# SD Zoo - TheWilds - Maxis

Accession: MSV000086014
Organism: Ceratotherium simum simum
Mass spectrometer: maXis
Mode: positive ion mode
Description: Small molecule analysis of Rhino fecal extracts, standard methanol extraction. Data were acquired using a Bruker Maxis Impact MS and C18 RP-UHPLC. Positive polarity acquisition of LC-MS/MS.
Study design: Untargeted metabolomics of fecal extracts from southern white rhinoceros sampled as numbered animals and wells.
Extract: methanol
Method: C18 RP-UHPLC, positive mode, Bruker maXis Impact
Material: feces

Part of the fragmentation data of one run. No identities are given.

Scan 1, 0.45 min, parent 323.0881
<pre>
(305.114 9%)
(231.045 10%)
(191.049 8%)
(173.074 12%)
(163.087 11%)
(158.061 15%)
(147.063 7%)
(146.061 100%)
(145.076 11%)
(145.052 8%)
(130.065 8%)
(130.051 9%)
(85.030 15%)
(84.046 11%)
</pre>

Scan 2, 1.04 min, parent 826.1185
<pre>
(623.032 15%)
(622.028 100%)
(206.101 2%)
(205.098 15%)
(189.075 5%)
(188.071 37%)
(146.061 3%)
</pre>

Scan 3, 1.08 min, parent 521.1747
<pre>
(205.098 15%)
(189.076 11%)
(188.071 100%)
(159.092 3%)
(146.061 17%)
(144.080 3%)
</pre>

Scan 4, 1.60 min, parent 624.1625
<pre>
(622.029 100%)
(558.019 4%)
(540.005 10%)
(477.989 5%)
(393.972 2%)
(323.074 4%)
</pre>

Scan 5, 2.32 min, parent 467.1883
<pre>
(467.191 100%)
(465.185 10%)
(363.159 8%)
(306.106 5%)
(297.140 5%)
(295.099 12%)
(293.102 6%)
(273.083 6%)
(259.062 8%)
(216.115 21%)
(212.099 5%)
(211.096 7%)
(179.063 9%)
(145.050 7%)
</pre>

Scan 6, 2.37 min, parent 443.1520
<pre>
(443.152 100%)
(265.144 24%)
(259.122 7%)
(249.112 6%)
(247.136 9%)
(244.117 6%)
(221.055 5%)
(206.057 5%)
(201.129 6%)
(187.110 5%)
(177.057 6%)
(173.134 5%)
(140.068 7%)
(86.098 5%)
</pre>

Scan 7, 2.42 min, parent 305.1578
<pre>
(305.158 100%)
(243.074 1%)
(203.081 2%)
(201.067 3%)
(177.055 3%)
(175.087 15%)
(173.070 2%)
(159.064 3%)
(158.061 42%)
(157.077 28%)
(146.060 2%)
(137.060 6%)
(132.045 10%)
(130.065 26%)
</pre>

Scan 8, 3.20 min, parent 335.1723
<pre>
(303.128 11%)
(302.125 47%)
(292.149 17%)
(291.146 100%)
(284.115 27%)
(260.124 10%)
(259.120 78%)
(245.093 34%)
(207.068 15%)
(202.097 9%)
(175.040 18%)
(147.043 9%)
(112.088 12%)
(70.066 12%)
</pre>

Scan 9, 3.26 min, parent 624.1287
<pre>
(622.029 85%)
(558.016 3%)
(540.007 10%)
(477.992 3%)
(447.093 2%)
(393.973 3%)
(272.064 15%)
(271.061 100%)
</pre>

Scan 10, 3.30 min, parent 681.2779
<pre>
(345.146 6%)
(338.145 3%)
(337.140 15%)
(335.124 4%)
(320.134 17%)
(319.130 100%)
(313.120 9%)
(302.122 12%)
(301.119 73%)
(259.109 12%)
(206.082 9%)
(205.069 3%)
(204.067 13%)
(140.071 7%)
</pre>

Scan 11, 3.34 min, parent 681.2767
<pre>
(507.114 4%)
(347.163 4%)
(337.139 8%)
(335.126 4%)
(333.089 4%)
(332.085 15%)
(331.081 100%)
(320.132 7%)
(319.130 46%)
(313.119 4%)
(302.122 7%)
(301.119 30%)
(259.107 7%)
(204.068 4%)
</pre>

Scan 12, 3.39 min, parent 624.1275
<pre>
(622.029 100%)
(558.019 4%)
(540.007 12%)
(477.991 5%)
(475.995 2%)
(455.989 2%)
(393.973 2%)
(272.065 8%)
(271.060 49%)
</pre>

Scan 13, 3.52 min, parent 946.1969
<pre>
(770.162 3%)
(769.157 7%)
(499.107 3%)
(448.097 3%)
(447.093 10%)
(323.077 16%)
(305.065 4%)
(272.065 17%)
(271.061 100%)
(269.045 3%)
(259.061 2%)
(231.064 3%)
(230.058 11%)
(147.045 17%)
</pre>

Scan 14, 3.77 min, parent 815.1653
<pre>
(463.091 7%)
(353.087 17%)
(351.126 5%)
(339.126 8%)
(335.076 3%)
(302.075 11%)
(301.071 54%)
(288.060 14%)
(287.056 100%)
(271.063 7%)
(261.076 5%)
(260.069 25%)
(207.066 3%)
(177.055 22%)
</pre>

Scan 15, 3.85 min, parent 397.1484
<pre>
(397.147 3%)
(395.237 2%)
(293.137 2%)
(272.065 14%)
(271.061 100%)
(260.068 8%)
(232.071 3%)
(178.060 2%)
(177.054 13%)
(162.068 4%)
(153.019 2%)
(145.030 12%)
(117.033 3%)
</pre>

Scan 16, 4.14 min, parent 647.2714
<pre>
(474.162 9%)
(345.147 7%)
(313.119 11%)
(304.133 7%)
(303.134 51%)
(301.117 23%)
(286.128 19%)
(285.123 100%)
(255.116 7%)
(243.113 24%)
(206.082 12%)
(204.066 20%)
(174.057 6%)
(140.071 12%)
</pre>

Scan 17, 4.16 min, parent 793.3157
<pre>
(534.150 28%)
(526.114 23%)
(525.114 100%)
(468.134 13%)
(381.081 9%)
(363.059 13%)
(279.107 8%)
(271.058 10%)
(263.062 14%)
(243.086 13%)
(147.065 9%)
(115.041 11%)
(111.046 8%)
(97.029 10%)
</pre>

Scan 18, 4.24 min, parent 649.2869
<pre>
(600.255 42%)
(599.250 92%)
(476.181 35%)
(475.173 98%)
(474.166 94%)
(416.161 23%)
(304.139 19%)
(303.134 100%)
(297.123 38%)
(285.124 72%)
(243.112 21%)
(206.082 20%)
(204.066 42%)
(124.077 23%)
</pre>

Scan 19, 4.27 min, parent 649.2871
<pre>
(600.256 20%)
(599.255 58%)
(481.093 15%)
(476.176 19%)
(475.174 67%)
(474.167 77%)
(329.152 19%)
(304.140 16%)
(303.135 73%)
(297.120 21%)
(286.126 17%)
(285.125 100%)
(243.115 16%)
(204.066 29%)
</pre>

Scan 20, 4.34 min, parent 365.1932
<pre>
(365.195 100%)
(317.089 3%)
(307.143 4%)
(247.146 3%)
(191.072 3%)
(181.052 3%)
(177.057 4%)
(173.133 3%)
(147.116 3%)
(136.062 5%)
(121.101 3%)
(105.072 3%)
(95.087 3%)
(95.052 3%)
</pre>

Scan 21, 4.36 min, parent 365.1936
<pre>
(365.193 26%)
(363.180 5%)
(309.168 6%)
(237.110 6%)
(177.054 4%)
(137.065 16%)
(136.062 100%)
(135.080 4%)
(121.104 5%)
(121.063 4%)
(119.087 4%)
(95.088 10%)
(93.071 6%)
(91.055 4%)
</pre>

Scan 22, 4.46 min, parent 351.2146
<pre>
(351.216 100%)
(349.194 19%)
(315.031 15%)
(293.167 5%)
(293.136 7%)
(255.091 5%)
(237.111 6%)
(189.129 5%)
(164.077 6%)
(131.086 6%)
(123.085 6%)
(120.083 5%)
(119.086 8%)
(97.066 6%)
</pre>

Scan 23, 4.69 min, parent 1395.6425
<pre>
(1065.451 32%)
(737.387 30%)
(457.370 18%)
(439.360 35%)
(421.347 31%)
(353.232 23%)
(289.092 48%)
(229.072 39%)
(185.130 26%)
(169.051 100%)
(157.133 29%)
(145.050 17%)
(109.028 24%)
(86.097 47%)
</pre>

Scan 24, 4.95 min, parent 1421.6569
<pre>
(458.369 5%)
(457.368 21%)
(440.363 7%)
(439.359 25%)
(421.349 15%)
(332.106 9%)
(331.103 74%)
(271.082 19%)
(211.060 10%)
(170.054 9%)
(169.051 100%)
(147.066 4%)
(127.041 6%)
(109.029 28%)
</pre>

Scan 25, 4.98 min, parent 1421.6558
<pre>
(458.374 6%)
(457.365 13%)
(440.361 11%)
(439.358 16%)
(422.351 6%)
(421.349 10%)
(332.108 8%)
(331.102 50%)
(271.081 16%)
(211.059 10%)
(170.055 11%)
(169.051 100%)
(127.038 7%)
(109.030 28%)
</pre>

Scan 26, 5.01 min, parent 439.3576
<pre>
(420.252 4%)
(349.169 8%)
(215.180 3%)
(205.197 5%)
(204.183 6%)
(203.180 14%)
(201.165 5%)
(191.178 10%)
(189.166 7%)
(147.117 5%)
(145.107 7%)
(144.103 100%)
(121.103 9%)
(95.090 3%)
</pre>

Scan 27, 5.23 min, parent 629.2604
<pre>
(629.257 13%)
(627.384 15%)
(490.193 41%)
(489.190 100%)
(459.184 12%)
(458.173 26%)
(457.161 42%)
(456.157 20%)
(445.197 19%)
(444.193 25%)
(430.174 18%)
(429.166 21%)
(416.163 15%)
(323.144 13%)
</pre>

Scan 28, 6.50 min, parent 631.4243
<pre>
(629.354 2%)
(628.339 2%)
(595.400 2%)
(355.205 2%)
(354.205 18%)
(353.201 86%)
(337.171 3%)
(336.195 20%)
(335.190 100%)
(318.182 8%)
(317.180 37%)
(295.149 2%)
(237.110 2%)
(123.042 3%)
</pre>

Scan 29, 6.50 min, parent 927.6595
<pre>
(632.425 7%)
(631.419 18%)
(614.424 8%)
(613.411 21%)
(596.408 23%)
(595.403 48%)
(371.210 13%)
(354.205 17%)
(353.202 92%)
(341.211 12%)
(336.195 17%)
(335.191 100%)
(318.180 5%)
(317.180 22%)
</pre>

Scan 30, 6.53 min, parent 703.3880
<pre>
(703.386 100%)
(701.373 6%)
(542.333 3%)
(541.334 10%)
(351.186 3%)
(345.156 2%)
(335.190 2%)
(309.179 3%)
(235.132 2%)
(211.094 2%)
(197.081 2%)
(193.084 3%)
(181.084 4%)
(123.042 6%)
</pre>

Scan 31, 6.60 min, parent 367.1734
<pre>
(365.269 100%)
(348.262 7%)
(347.256 18%)
(256.230 4%)
(237.111 11%)
(235.131 5%)
(195.102 4%)
(193.079 5%)
(181.084 4%)
(179.108 4%)
(139.006 6%)
(137.059 8%)
(123.085 5%)
(121.064 6%)
</pre>

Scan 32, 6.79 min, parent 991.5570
<pre>
(991.560 100%)
(989.557 2%)
(697.341 2%)
(609.437 2%)
(371.158 2%)
(337.267 2%)
(237.109 3%)
(133.105 2%)
(123.042 3%)
</pre>

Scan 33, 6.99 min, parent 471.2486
<pre>
(471.246 100%)
(453.236 4%)
(338.279 7%)
(337.273 18%)
(209.080 11%)
(209.018 7%)
(197.078 4%)
(195.100 4%)
(189.048 4%)
(176.993 4%)
(134.983 25%)
(123.042 8%)
(83.091 4%)
(81.071 5%)
</pre>

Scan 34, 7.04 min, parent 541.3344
<pre>
(541.337 100%)
(539.288 7%)
(480.346 4%)
(353.196 5%)
(295.154 6%)
(279.123 4%)
(237.107 12%)
(235.132 6%)
(235.097 4%)
(223.092 5%)
(209.076 4%)
(193.083 6%)
(181.085 7%)
(123.043 7%)
</pre>

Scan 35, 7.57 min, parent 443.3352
<pre>
(443.334 100%)
(377.260 5%)
(317.182 4%)
(255.121 4%)
(251.126 6%)
(239.090 4%)
(237.110 6%)
(197.079 11%)
(193.083 8%)
(179.103 4%)
(179.068 4%)
(137.060 5%)
(123.043 11%)
(121.065 5%)
</pre>

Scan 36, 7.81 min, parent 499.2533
<pre>
(497.279 43%)
(331.215 35%)
(311.149 37%)
(295.152 32%)
(251.126 26%)
(238.116 23%)
(237.111 100%)
(197.080 41%)
(195.101 30%)
(193.086 68%)
(181.086 43%)
(179.067 32%)
(177.087 26%)
(123.042 83%)
</pre>

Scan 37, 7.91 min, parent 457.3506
<pre>
(457.350 100%)
(311.148 2%)
(295.156 4%)
(237.111 5%)
(223.094 3%)
(209.076 3%)
(197.077 4%)
(193.085 4%)
(179.104 3%)
(179.070 3%)
(164.078 3%)
(137.059 7%)
(123.080 3%)
(123.043 10%)
</pre>

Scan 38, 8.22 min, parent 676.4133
<pre>
(676.415 100%)
(672.928 6%)
(335.159 5%)
(309.165 7%)
(295.151 7%)
(263.130 6%)
(255.119 6%)
(239.091 6%)
(200.953 7%)
(181.083 8%)
(175.038 5%)
(164.080 9%)
(137.061 6%)
(123.045 11%)
</pre>

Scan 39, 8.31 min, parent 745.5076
<pre>
(745.508 100%)
(399.200 1%)
(385.194 1%)
(381.192 1%)
(369.192 1%)
(311.150 1%)
(310.285 1%)
(295.149 1%)
(255.120 1%)
(237.105 1%)
(197.081 1%)
(179.066 1%)
(137.058 1%)
(123.041 1%)
</pre>

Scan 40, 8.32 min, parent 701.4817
<pre>
(701.482 100%)
(698.384 1%)
(323.148 1%)
(310.287 1%)
(297.133 1%)
(295.151 1%)
(265.098 1%)
(237.107 1%)
(197.080 1%)
(193.087 1%)
(181.084 1%)
(165.052 1%)
(137.055 1%)
(123.043 2%)
</pre>

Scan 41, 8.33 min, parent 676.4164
<pre>
(676.418 100%)
(673.424 6%)
(602.145 6%)
(600.162 10%)
(575.732 8%)
(369.188 6%)
(309.280 27%)
(267.121 6%)
(237.108 6%)
(211.095 7%)
(200.957 7%)
(197.079 6%)
(193.086 6%)
(137.059 16%)
</pre>

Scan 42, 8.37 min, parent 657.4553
<pre>
(657.455 100%)
(655.351 1%)
(369.186 1%)
(367.171 2%)
(311.148 1%)
(295.153 2%)
(267.122 1%)
(237.108 2%)
(209.078 2%)
(197.078 1%)
(195.096 2%)
(181.087 2%)
(137.059 2%)
(123.042 2%)
</pre>

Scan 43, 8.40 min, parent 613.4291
<pre>
(613.428 100%)
(353.163 4%)
(309.132 4%)
(295.153 9%)
(293.136 5%)
(255.121 4%)
(237.110 11%)
(211.096 4%)
(209.082 4%)
(197.077 5%)
(193.083 4%)
(164.079 5%)
(137.060 6%)
(123.043 8%)
</pre>

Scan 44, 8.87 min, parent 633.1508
<pre>
(633.149 100%)
(631.324 4%)
(383.208 6%)
(325.159 4%)
(323.147 5%)
(271.128 5%)
(255.118 5%)
(237.110 8%)
(223.095 6%)
(197.081 8%)
(195.098 5%)
(181.087 8%)
(137.059 10%)
(123.046 7%)
</pre>

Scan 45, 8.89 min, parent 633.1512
<pre>
(633.151 100%)
(631.315 6%)
(329.157 8%)
(327.137 8%)
(301.056 6%)
(295.152 14%)
(237.109 11%)
(211.097 6%)
(209.081 9%)
(197.078 9%)
(181.084 12%)
(179.066 8%)
(158.965 6%)
(123.043 17%)
</pre>

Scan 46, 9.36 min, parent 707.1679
<pre>
(707.167 100%)
(369.188 6%)
(329.158 4%)
(295.152 5%)
(237.112 6%)
(235.129 4%)
(223.092 6%)
(209.079 5%)
(197.079 4%)
(195.101 5%)
(181.085 6%)
(179.071 6%)
(137.056 8%)
(123.042 5%)
</pre>

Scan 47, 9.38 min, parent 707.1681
<pre>
(707.170 100%)
(369.179 4%)
(351.176 5%)
(323.143 6%)
(293.136 5%)
(239.089 5%)
(237.112 7%)
(211.096 5%)
(209.075 5%)
(197.079 7%)
(181.084 9%)
(158.965 5%)
(137.057 6%)
(123.043 7%)
</pre>

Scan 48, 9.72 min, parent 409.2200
<pre>
(409.217 62%)
(407.203 30%)
(351.177 41%)
(349.193 20%)
(349.165 30%)
(291.154 19%)
(237.111 100%)
(223.096 43%)
(209.078 18%)
(193.085 20%)
(179.106 26%)
(179.070 67%)
(177.089 18%)
(123.043 40%)
</pre>

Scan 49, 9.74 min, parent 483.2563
<pre>
(483.255 31%)
(481.271 24%)
(311.146 26%)
(295.153 65%)
(249.108 24%)
(237.111 100%)
(235.131 45%)
(223.097 35%)
(195.100 31%)
(193.083 28%)
(181.084 49%)
(163.073 23%)
(137.058 23%)
(123.042 62%)
</pre>

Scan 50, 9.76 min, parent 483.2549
<pre>
(481.238 22%)
(295.152 52%)
(279.123 20%)
(251.128 24%)
(237.109 100%)
(235.130 35%)
(223.093 21%)
(195.100 45%)
(193.085 31%)
(181.084 49%)
(179.070 52%)
(177.087 21%)
(137.059 22%)
(123.043 43%)
</pre>

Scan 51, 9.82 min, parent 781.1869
<pre>
(781.186 100%)
(441.212 4%)
(381.190 6%)
(369.188 6%)
(367.173 6%)
(365.192 4%)
(311.142 5%)
(295.148 7%)
(237.111 9%)
(195.100 6%)
(193.087 5%)
(181.083 5%)
(179.069 5%)
(123.043 8%)
</pre>

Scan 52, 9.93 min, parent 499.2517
<pre>
(497.267 39%)
(311.148 37%)
(295.151 34%)
(251.125 38%)
(237.110 100%)
(235.132 33%)
(223.095 27%)
(209.077 27%)
(197.080 36%)
(195.100 51%)
(181.085 45%)
(179.069 27%)
(137.058 46%)
(123.042 68%)
</pre>

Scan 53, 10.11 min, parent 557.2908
<pre>
(555.282 36%)
(311.147 33%)
(295.152 57%)
(251.125 35%)
(237.110 100%)
(235.133 23%)
(209.078 23%)
(197.079 37%)
(195.100 74%)
(193.083 23%)
(181.084 54%)
(179.068 36%)
(137.058 28%)
(123.042 93%)
</pre>

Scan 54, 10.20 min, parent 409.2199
<pre>
(409.217 44%)
(407.203 25%)
(351.182 46%)
(293.134 28%)
(237.110 100%)
(223.093 47%)
(221.113 26%)
(209.082 33%)
(195.100 42%)
(181.083 26%)
(179.104 34%)
(179.069 81%)
(163.074 25%)
(123.043 41%)
</pre>

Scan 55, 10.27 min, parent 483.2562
<pre>
(483.254 34%)
(481.278 26%)
(481.234 31%)
(351.178 27%)
(295.152 77%)
(251.126 28%)
(237.110 100%)
(235.131 33%)
(209.080 32%)
(195.101 56%)
(193.084 37%)
(181.085 47%)
(179.068 46%)
(123.042 60%)
</pre>

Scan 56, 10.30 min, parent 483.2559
<pre>
(483.258 22%)
(481.241 21%)
(295.152 57%)
(237.110 100%)
(235.131 22%)
(223.095 29%)
(209.078 25%)
(195.100 30%)
(193.085 27%)
(181.082 37%)
(179.069 39%)
(177.089 21%)
(137.057 20%)
(123.042 41%)
</pre>

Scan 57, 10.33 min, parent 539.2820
<pre>
(539.279 25%)
(537.272 27%)
(351.179 26%)
(295.153 66%)
(293.136 23%)
(237.109 100%)
(235.132 31%)
(209.078 21%)
(195.100 51%)
(193.084 34%)
(181.085 36%)
(179.068 30%)
(137.057 31%)
(123.042 49%)
</pre>

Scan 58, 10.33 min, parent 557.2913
<pre>
(557.290 36%)
(311.151 32%)
(309.165 31%)
(295.152 64%)
(253.105 39%)
(237.110 100%)
(223.092 30%)
(209.081 33%)
(197.079 43%)
(195.101 36%)
(181.084 66%)
(179.069 42%)
(137.057 46%)
(123.042 79%)
</pre>

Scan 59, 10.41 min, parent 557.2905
<pre>
(557.297 41%)
(555.274 32%)
(311.148 61%)
(295.152 41%)
(251.126 35%)
(237.110 100%)
(235.131 28%)
(223.094 28%)
(209.079 33%)
(197.079 41%)
(195.100 53%)
(181.085 63%)
(137.059 33%)
(123.043 97%)
</pre>

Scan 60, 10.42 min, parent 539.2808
<pre>
(539.284 39%)
(537.265 44%)
(351.179 35%)
(295.151 56%)
(293.134 41%)
(282.282 31%)
(237.111 100%)
(235.130 53%)
(223.093 33%)
(195.099 49%)
(193.082 34%)
(181.084 70%)
(179.068 38%)
(123.043 76%)
</pre>

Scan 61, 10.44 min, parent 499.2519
<pre>
(309.166 24%)
(295.153 28%)
(251.125 23%)
(237.111 100%)
(235.131 25%)
(209.079 30%)
(197.079 32%)
(195.099 42%)
(193.085 25%)
(181.085 51%)
(179.069 29%)
(165.053 28%)
(137.057 25%)
(123.042 69%)
</pre>

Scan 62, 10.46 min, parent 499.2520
<pre>
(497.271 23%)
(295.153 42%)
(251.127 34%)
(237.111 100%)
(235.131 25%)
(223.097 22%)
(197.079 26%)
(195.100 36%)
(193.086 23%)
(181.085 58%)
(179.068 28%)
(158.964 27%)
(137.058 23%)
(123.042 69%)
</pre>

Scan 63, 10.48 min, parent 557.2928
<pre>
(557.294 28%)
(295.153 53%)
(293.137 26%)
(251.124 31%)
(237.112 100%)
(223.093 29%)
(197.079 38%)
(195.100 39%)
(193.083 26%)
(181.084 44%)
(179.066 30%)
(177.088 25%)
(137.057 34%)
(123.042 58%)
</pre>

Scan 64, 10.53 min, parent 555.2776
<pre>
(553.302 37%)
(311.144 35%)
(295.151 65%)
(293.136 31%)
(251.127 37%)
(237.110 95%)
(226.950 33%)
(223.093 33%)
(197.079 34%)
(195.099 59%)
(181.084 100%)
(179.071 32%)
(137.058 38%)
(123.043 77%)
</pre>

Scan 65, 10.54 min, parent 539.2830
<pre>
(539.282 38%)
(537.303 28%)
(537.260 29%)
(295.153 71%)
(293.136 31%)
(251.126 32%)
(237.110 100%)
(235.129 34%)
(209.081 23%)
(195.100 46%)
(193.085 37%)
(181.084 56%)
(179.070 38%)
(123.042 53%)
</pre>

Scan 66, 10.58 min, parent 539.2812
<pre>
(539.280 36%)
(537.257 28%)
(295.151 52%)
(293.134 32%)
(253.141 25%)
(237.111 100%)
(235.132 22%)
(200.953 21%)
(197.079 21%)
(195.098 33%)
(181.085 38%)
(179.069 25%)
(177.088 21%)
(123.043 58%)
</pre>

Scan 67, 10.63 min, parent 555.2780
<pre>
(553.285 35%)
(351.176 26%)
(311.146 40%)
(295.152 64%)
(253.108 26%)
(251.125 32%)
(237.110 100%)
(223.092 27%)
(197.078 36%)
(195.100 54%)
(181.084 71%)
(179.066 35%)
(137.059 34%)
(123.042 86%)
</pre>

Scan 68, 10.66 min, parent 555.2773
<pre>
(553.294 43%)
(311.147 44%)
(295.151 79%)
(251.126 44%)
(237.110 100%)
(235.132 33%)
(209.076 38%)
(197.079 35%)
(195.099 61%)
(193.085 36%)
(181.083 43%)
(179.069 38%)
(137.059 30%)
(123.043 71%)
</pre>

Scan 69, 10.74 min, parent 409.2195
<pre>
(409.220 37%)
(407.242 20%)
(407.207 17%)
(351.179 24%)
(349.164 20%)
(295.149 13%)
(237.111 100%)
(223.094 28%)
(195.099 25%)
(193.086 18%)
(179.104 16%)
(179.069 60%)
(177.089 22%)
(123.042 23%)
</pre>

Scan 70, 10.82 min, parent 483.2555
<pre>
(483.258 24%)
(481.272 21%)
(295.153 64%)
(251.125 21%)
(237.111 100%)
(235.131 28%)
(223.097 20%)
(209.079 23%)
(195.099 47%)
(193.085 28%)
(181.084 45%)
(179.069 41%)
(177.089 20%)
(123.043 55%)
</pre>

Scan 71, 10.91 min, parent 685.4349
<pre>
(685.435 100%)
(323.154 3%)
(311.147 4%)
(295.151 5%)
(237.111 6%)
(226.954 4%)
(223.093 4%)
(209.080 5%)
(197.078 4%)
(195.098 3%)
(193.083 4%)
(179.068 3%)
(137.059 3%)
(123.042 5%)
</pre>

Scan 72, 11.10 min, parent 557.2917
<pre>
(557.295 30%)
(555.305 35%)
(351.180 28%)
(295.151 60%)
(251.127 59%)
(237.110 100%)
(235.132 37%)
(197.079 32%)
(195.100 51%)
(181.083 45%)
(179.068 33%)
(158.966 28%)
(137.057 30%)
(123.042 78%)
</pre>

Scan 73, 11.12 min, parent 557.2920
<pre>
(557.291 32%)
(555.279 28%)
(351.177 31%)
(311.148 40%)
(295.154 53%)
(251.127 34%)
(237.109 69%)
(226.953 31%)
(223.094 28%)
(195.100 56%)
(181.085 73%)
(179.070 30%)
(137.058 50%)
(123.042 100%)
</pre>

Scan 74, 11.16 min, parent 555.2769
<pre>
(311.146 37%)
(309.168 33%)
(295.152 55%)
(251.126 59%)
(237.111 100%)
(235.131 27%)
(209.079 39%)
(197.079 28%)
(195.099 48%)
(193.084 40%)
(181.083 40%)
(158.964 29%)
(137.059 34%)
(123.043 69%)
</pre>

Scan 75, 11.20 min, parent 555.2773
<pre>
(555.279 30%)
(553.295 42%)
(311.146 36%)
(295.151 70%)
(267.119 30%)
(251.126 40%)
(237.110 90%)
(235.131 37%)
(226.951 33%)
(197.078 33%)
(195.100 54%)
(181.083 64%)
(158.964 31%)
(123.042 100%)
</pre>

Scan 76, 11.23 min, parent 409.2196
<pre>
(409.219 56%)
(407.204 17%)
(351.176 25%)
(349.197 17%)
(349.157 15%)
(291.157 15%)
(277.143 17%)
(237.110 100%)
(235.131 15%)
(223.094 24%)
(195.100 22%)
(181.084 17%)
(179.068 71%)
(123.043 19%)
</pre>

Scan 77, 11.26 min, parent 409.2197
<pre>
(409.221 34%)
(407.205 20%)
(351.175 25%)
(349.197 23%)
(349.163 21%)
(295.149 15%)
(293.135 18%)
(237.110 100%)
(223.096 31%)
(209.080 16%)
(195.100 23%)
(179.107 18%)
(179.068 66%)
(123.042 30%)
</pre>

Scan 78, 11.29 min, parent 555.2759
<pre>
(555.277 40%)
(553.293 43%)
(295.152 92%)
(251.124 41%)
(237.111 100%)
(235.131 37%)
(209.079 42%)
(197.079 34%)
(195.100 62%)
(193.084 55%)
(181.083 53%)
(179.068 50%)
(137.059 53%)
(123.042 90%)
</pre>

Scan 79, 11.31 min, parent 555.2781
<pre>
(553.293 32%)
(311.148 41%)
(309.171 29%)
(295.152 64%)
(251.125 41%)
(237.111 100%)
(197.080 44%)
(195.100 56%)
(193.083 49%)
(181.084 54%)
(177.091 26%)
(158.964 35%)
(137.059 33%)
(123.043 98%)
</pre>

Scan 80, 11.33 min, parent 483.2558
<pre>
(481.279 23%)
(351.180 29%)
(295.153 61%)
(251.125 27%)
(237.110 100%)
(235.132 34%)
(223.095 33%)
(209.079 25%)
(195.099 35%)
(193.084 36%)
(181.084 39%)
(179.068 40%)
(137.058 26%)
(123.042 67%)
</pre>

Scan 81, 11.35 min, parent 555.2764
<pre>
(307.151 40%)
(295.152 100%)
(251.125 54%)
(237.111 87%)
(235.131 38%)
(209.078 56%)
(197.078 40%)
(195.100 60%)
(193.083 38%)
(181.084 67%)
(179.071 42%)
(158.964 44%)
(137.058 53%)
(123.042 85%)
</pre>

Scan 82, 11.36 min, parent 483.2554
<pre>
(483.257 31%)
(481.272 32%)
(481.244 25%)
(295.151 58%)
(237.110 100%)
(235.130 28%)
(223.095 27%)
(195.100 48%)
(193.083 25%)
(181.084 36%)
(179.066 39%)
(177.089 27%)
(137.058 34%)
(123.042 68%)
</pre>

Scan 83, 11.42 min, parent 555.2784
<pre>
(553.292 29%)
(311.147 26%)
(295.149 36%)
(253.139 20%)
(251.126 23%)
(237.110 100%)
(209.080 32%)
(197.080 36%)
(195.100 30%)
(193.084 30%)
(181.085 47%)
(179.068 25%)
(158.964 33%)
(123.042 40%)
</pre>

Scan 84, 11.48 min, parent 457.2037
<pre>
(455.264 25%)
(455.221 27%)
(295.152 38%)
(267.121 42%)
(237.107 43%)
(209.080 36%)
(197.078 38%)
(195.099 23%)
(193.081 26%)
(181.086 36%)
(165.052 22%)
(137.058 50%)
(123.043 100%)
(121.064 22%)
</pre>

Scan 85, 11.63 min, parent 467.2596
<pre>
(467.261 34%)
(465.243 43%)
(295.152 67%)
(293.135 21%)
(237.110 100%)
(235.131 46%)
(223.095 34%)
(209.078 23%)
(195.098 40%)
(193.084 22%)
(181.084 40%)
(179.068 30%)
(177.088 22%)
(123.042 49%)
</pre>

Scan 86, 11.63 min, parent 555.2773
<pre>
(555.280 41%)
(553.296 46%)
(295.155 71%)
(293.136 37%)
(251.127 37%)
(237.110 100%)
(235.131 52%)
(223.092 41%)
(209.078 64%)
(195.101 45%)
(193.085 46%)
(181.083 67%)
(179.068 65%)
(123.042 87%)
</pre>

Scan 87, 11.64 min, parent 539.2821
<pre>
(539.282 32%)
(537.263 32%)
(295.151 57%)
(282.281 60%)
(251.126 50%)
(237.111 88%)
(235.131 30%)
(223.094 32%)
(197.079 29%)
(195.100 57%)
(181.084 53%)
(179.070 30%)
(137.060 33%)
(123.042 100%)
</pre>

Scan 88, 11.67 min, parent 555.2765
<pre>
(553.292 33%)
(311.146 36%)
(295.150 73%)
(251.127 48%)
(237.109 99%)
(235.131 49%)
(223.095 44%)
(197.078 41%)
(195.100 67%)
(193.084 52%)
(181.083 59%)
(179.068 32%)
(137.059 34%)
(123.042 100%)
</pre>

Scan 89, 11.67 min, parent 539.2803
<pre>
(539.287 63%)
(537.259 38%)
(295.152 76%)
(282.279 49%)
(251.125 46%)
(237.111 100%)
(235.131 45%)
(195.099 79%)
(193.084 38%)
(181.083 58%)
(179.069 46%)
(163.074 38%)
(137.059 35%)
(123.042 61%)
</pre>

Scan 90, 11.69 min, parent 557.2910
<pre>
(311.149 37%)
(295.151 70%)
(251.128 29%)
(237.109 100%)
(235.132 34%)
(226.952 32%)
(209.080 35%)
(197.079 42%)
(195.099 50%)
(181.083 52%)
(179.069 32%)
(158.965 29%)
(137.058 34%)
(123.042 85%)
</pre>

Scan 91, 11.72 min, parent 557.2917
<pre>
(351.178 26%)
(311.147 35%)
(295.152 62%)
(253.140 25%)
(251.124 25%)
(237.111 100%)
(235.131 30%)
(209.079 40%)
(197.079 30%)
(195.100 34%)
(193.085 29%)
(181.084 53%)
(179.068 32%)
(123.042 49%)
</pre>

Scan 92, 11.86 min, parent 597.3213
<pre>
(597.326 38%)
(595.305 43%)
(323.148 41%)
(311.146 33%)
(295.150 100%)
(293.138 31%)
(251.124 28%)
(237.110 81%)
(226.950 40%)
(209.078 29%)
(195.100 47%)
(181.084 28%)
(179.068 33%)
(123.043 41%)
</pre>

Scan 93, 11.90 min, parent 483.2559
<pre>
(483.253 31%)
(481.273 20%)
(295.152 54%)
(251.125 25%)
(237.111 100%)
(235.131 23%)
(223.095 17%)
(209.079 25%)
(197.081 19%)
(195.100 50%)
(193.083 21%)
(181.084 36%)
(179.070 18%)
(123.043 49%)
</pre>

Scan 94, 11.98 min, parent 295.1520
<pre>
(295.152 25%)
(293.169 5%)
(293.136 11%)
(238.111 9%)
(237.109 100%)
(235.130 7%)
(235.093 24%)
(195.100 19%)
(180.071 6%)
(179.068 97%)
(158.965 9%)
(137.058 6%)
(123.043 19%)
(90.978 26%)
</pre>
